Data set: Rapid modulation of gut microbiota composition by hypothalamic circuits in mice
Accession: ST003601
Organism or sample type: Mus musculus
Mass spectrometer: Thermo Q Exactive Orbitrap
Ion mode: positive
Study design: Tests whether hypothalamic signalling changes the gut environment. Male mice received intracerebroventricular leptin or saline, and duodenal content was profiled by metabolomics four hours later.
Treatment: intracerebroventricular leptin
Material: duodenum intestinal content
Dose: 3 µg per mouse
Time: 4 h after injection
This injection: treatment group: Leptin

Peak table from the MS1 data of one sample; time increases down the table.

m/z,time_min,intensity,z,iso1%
171.1127,27.72,2.7e4,-,-
114.0996,27.72,2.6e4,-,-
84.0574,27.77,7.0e5,-,-
96.0574,27.77,7.7e4,-,-
538.5188,27.77,2.9e4,-,-
392.3153,27.77,2.5e4,-,-
83.0812,27.83,2.1e5,-,-
81.0648,27.83,4.8e4,-,-
165.1121,27.83,2.7e4,-,-
84.0442,27.93,9.4e4,-,-
220.9774,27.93,4.4e4,-,-
169.1335,27.93,3.4e4,-,-
198.0872,27.93,3.2e4,-,-
135.0790,27.93,2.8e4,-,-
184.9329,27.99,1.7e5,-,-
230.9148,27.99,1.6e5,-,-
225.9594,27.99,1.1e5,-,-
215.9793,27.99,7.0e4,-,-
81.0255,27.99,6.0e4,-,-
396.3101,27.99,3.0e4,-,-
308.0907,27.99,2.5e4,-,-
74.0601,28.04,3.9e5,-,-
114.0706,28.04,8.2e4,-,-
331.2834,28.04,3.3e4,-,-
353.2680,28.04,2.9e4,-,-
639.5738,28.04,2.4e4,-,-
154.0862,28.09,2.9e4,-,-
82.0526,28.15,8.1e4,-,-
130.0862,28.20,1.6e6,-,-
83.0580,28.20,6.5e5,-,-
79.9898,28.20,4.2e5,-,-
67.0418,28.20,4.1e5,-,-
83.0803,28.20,3.2e5,-,-
409.3137,28.20,5.8e4,-,-
152.0585,28.20,3.5e4,-,-
217.1546,28.20,3.4e4,-,-
103.0114,28.20,3.1e4,-,-
160.0757,28.20,3.0e4,-,-
134.0447,28.20,3.0e4,-,-
199.9172,28.20,2.7e4,-,-
110.0269,28.20,2.6e4,-,-
89.0426,28.20,2.5e4,-,-
60.0446,28.25,6.5e5,-,-
94.0525,28.25,5.3e5,-,-
114.0627,28.25,1.1e5,-,-
227.9562,28.25,6.4e4,-,-
83.0685,28.25,3.8e4,-,-
85.0761,28.25,2.4e4,-,-
73.0284,28.25,2.4e4,-,-
96.0637,28.31,4.7e5,-,-
60.0811,28.31,3.4e5,-,-
186.9299,28.31,1.2e5,-,-
91.0290,28.31,3.1e4,-,-
152.0541,28.31,2.4e4,-,-
107.9668,28.36,1.1e6,-,-
84.0442,28.36,1.1e5,-,-
158.0924,28.36,2.5e4,-,-
72.0808,28.41,4.8e5,-,-
225.1233,28.41,2.6e4,-,-
292.2266,28.41,2.5e4,-,-
131.0532,28.41,2.5e4,-,-
196.1080,28.41,2.5e4,-,-
159.0764,28.41,2.4e4,-,-
127.0324,28.41,2.4e4,-,-
88.0757,28.47,4.8e5,-,-
114.0621,28.47,8.9e4,-,-
202.1549,28.47,3.1e4,-,-
172.1079,28.47,3.1e4,-,-
295.2264,28.47,2.6e4,-,-
74.0965,28.52,8.5e5,-,-
108.0682,28.52,6.3e5,-,-
82.0527,28.52,1.1e5,-,-
156.0654,28.52,3.0e4,-,-
164.0917,28.52,3.0e4,-,-
68.0451,28.52,2.7e4,-,-
110.0200,28.57,1.6e5,-,-
85.0606,28.57,6.6e4,-,-
154.0610,28.57,4.1e4,-,-
130.0840,28.57,3.1e4,-,-
130.0651,28.57,2.7e4,-,-
369.2632,28.57,2.5e4,-,-
116.0706,28.63,1.6e6,-,-
372.2896,28.63,3.3e4,-,-
184.1080,28.63,3.3e4,-,-
195.1127,28.63,2.7e4,-,-
83.0579,28.68,8.8e5,-,-
76.0394,28.68,5.1e5,-,-
110.0600,28.68,5.9e4,-,-
480.3677,28.68,3.7e4,-,-
72.0808,28.73,5.2e5,-,-
61.0399,28.73,5.1e5,-,-
83.0801,28.73,3.1e5,-,-
758.5678,28.73,6.5e4,-,-
124.0393,28.73,3.2e4,-,-
84.0443,28.84,1.1e5,-,-
83.0748,28.84,3.9e4,-,-
167.0563,28.84,3.9e4,-,-
83.0403,28.94,3.1e5,-,-
368.3151,28.94,2.5e4,-,-
198.9067,29.00,4.9e4,-,-
105.0423,29.05,1.3e6,-,-
102.0913,29.05,1.0e6,-,-
84.0574,29.05,1.0e6,-,-
82.0481,29.05,8.3e5,-,-
79.9898,29.05,3.9e5,-,-
127.0502,29.05,5.9e4,-,-
400.3205,29.05,4.7e4,-,-
89.0426,29.05,4.0e4,-,-
782.5668,29.05,3.6e4,-,-
61.0480,29.05,3.1e4,-,-
116.0706,29.10,1.6e6,-,-
74.0965,29.10,7.9e5,-,-
108.0682,29.10,6.3e5,-,-
72.0808,29.10,5.3e5,-,-
88.0757,29.10,4.7e5,-,-
83.0809,29.10,3.8e5,1,6
67.0418,29.10,3.8e5,-,-
130.0499,29.10,2.9e5,-,-
101.0709,29.10,8.5e4,-,-
83.0686,29.10,6.5e4,-,-
113.0345,29.10,6.3e4,-,-
256.2632,29.10,5.8e4,-,-
196.9097,29.10,5.3e4,-,-
242.1497,29.10,4.5e4,-,-
211.1076,29.10,3.0e4,-,-
137.0512,29.10,2.8e4,-,-
127.0390,29.10,2.7e4,-,-
226.0117,29.10,2.4e4,-,-
84.0443,29.16,1.3e5,-,-
60.0447,29.21,7.8e5,-,-
780.5512,29.21,2.7e4,-,-
102.0913,29.26,9.8e5,1,6
60.0810,29.26,3.1e5,-,-
85.0671,29.26,1.1e5,-,-
280.2632,29.26,6.2e4,-,-
83.0737,29.26,4.0e4,-,-
759.5714,29.26,3.7e4,-,-
225.1231,29.26,2.6e4,-,-
353.2681,29.26,2.5e4,-,-
61.0399,29.37,5.5e5,-,-
83.0403,29.37,3.2e5,1,10
390.2998,29.37,4.1e4,-,-
284.2945,29.37,3.1e4,-,-
194.0924,29.37,2.6e4,-,-
88.0393,29.42,8.1e5,-,-
74.0965,29.42,8.0e5,-,-
60.0447,29.42,6.8e5,-,-
369.3512,29.42,6.8e4,-,-
355.2835,29.42,4.9e4,-,-
370.3546,29.42,3.3e4,-,-
83.0450,29.42,2.9e4,-,-
337.2731,29.42,2.8e4,-,-
216.1957,29.42,2.7e4,-,-
72.0808,29.47,5.8e5,-,-
67.0418,29.47,3.6e5,-,-
74.0601,29.47,2.7e5,-,-
786.5987,29.47,4.9e4,-,-
441.3398,29.47,3.1e4,-,-
250.1776,29.47,2.8e4,-,-
147.1128,29.47,2.8e4,-,-
480.3680,29.47,2.8e4,-,-
121.0688,29.47,2.7e4,-,-
169.1334,29.47,2.5e4,-,-
130.0651,29.47,2.4e4,-,-
110.0599,29.53,4.9e4,-,-
173.0045,29.53,3.3e4,-,-
60.0810,29.58,3.1e5,-,-
83.0823,29.58,8.1e4,-,-
168.1131,29.58,2.5e4,-,-
84.0574,29.69,6.5e5,-,-
74.0601,29.69,2.4e5,-,-
224.1392,29.69,2.6e4,-,-
95.0632,29.74,3.8e4,-,-
138.1157,29.74,2.5e4,-,-
222.1341,29.74,2.4e4,-,-
66.0340,29.85,1.9e5,-,-
84.0807,29.90,1.6e6,-,-
88.0393,29.90,8.2e5,-,-
72.0808,29.90,5.7e5,-,-
60.0447,29.90,3.4e5,-,-
60.0810,29.90,3.1e5,-,-
132.0967,29.96,3.2e4,-,-
74.0965,30.12,7.4e5,-,-
105.1103,30.12,2.8e4,-,-
216.1957,30.12,2.5e4,-,-
105.0423,30.17,8.7e5,-,-
137.0458,30.17,7.3e5,-,-
130.1590,30.17,7.3e5,-,-
108.0682,30.17,6.4e5,-,-
88.0757,30.17,5.4e5,-,-
60.0810,30.17,3.5e5,-,-
114.0696,30.17,5.3e4,-,-
159.0277,30.17,2.5e4,-,-
105.0423,30.44,1.2e6,-,-
79.9898,30.44,4.2e5,-,-
222.1344,30.44,2.4e4,-,-
83.0809,30.50,1.7e5,-,-
81.0647,30.50,4.1e4,-,-
72.0809,30.55,4.9e5,-,-
88.0757,30.60,4.7e5,-,-
74.0601,30.66,2.0e5,-,-
82.0482,30.76,6.1e5,-,-
82.0481,30.87,7.2e5,-,-
83.0630,30.87,3.8e5,-,-
83.0804,30.87,1.8e5,-,-
95.0635,30.87,4.9e4,-,-
80.0326,30.87,2.9e4,-,-
130.1590,30.93,8.5e5,-,-
130.0499,30.93,1.2e5,-,-
96.0574,31.03,6.0e4,-,-
84.0807,31.09,1.5e6,-,-
105.0424,31.09,1.1e6,-,-
74.0965,31.09,8.2e5,-,-
88.0757,31.09,4.9e5,-,-
79.9898,31.09,4.2e5,-,-
60.0447,31.09,3.8e5,-,-
82.0526,31.19,6.8e4,-,-
151.0614,31.25,1.6e6,-,-
146.9803,31.25,9.6e5,-,-
81.0420,31.36,9.4e4,-,-
114.0628,31.36,6.4e4,-,-
131.1203,31.52,2.6e4,-,-
105.0424,31.57,9.3e5,-,-
81.0422,31.57,1.1e5,-,-
88.0393,31.63,9.9e5,-,-
82.0481,31.63,7.7e5,-,-
72.0808,31.63,6.2e5,-,-
108.0681,31.63,6.1e5,-,-
88.0757,31.63,5.4e5,-,-
124.0757,31.63,9.8e4,-,-
83.0545,31.63,7.3e4,-,-
83.0805,31.68,2.0e5,-,-
83.0692,31.68,3.3e4,-,-
184.1080,31.68,2.5e4,-,-
87.0635,31.73,2.8e4,-,-
716.5208,31.79,2.7e4,-,-
105.0425,31.84,8.4e5,-,-
74.0964,31.84,8.0e5,-,-
96.0637,31.84,4.2e5,-,-
108.0574,31.84,9.7e4,-,-
84.0443,31.95,1.1e5,-,-
136.0215,32.00,2.4e4,-,-
116.0705,32.11,1.7e6,-,-
60.0810,32.11,3.4e5,-,-
114.0733,32.11,2.4e4,-,-
84.0807,32.17,1.5e6,-,-
146.9802,32.17,1.3e6,-,-
72.0808,32.17,6.3e5,-,-
67.0418,32.17,3.1e5,-,-
138.1157,32.17,2.6e4,-,-
169.1334,32.17,2.6e4,-,-
384.3466,32.17,2.4e4,-,-
79.0292,32.22,4.8e5,-,-
84.0442,32.27,8.7e4,-,-
105.0424,32.33,1.0e6,-,-
79.9898,32.33,4.1e5,-,-
638.5700,32.33,2.4e4,-,-
83.0807,32.65,1.8e5,-,-
72.0808,32.71,6.4e5,-,-
60.0447,32.71,3.5e5,-,-
84.0443,32.71,1.0e5,-,-
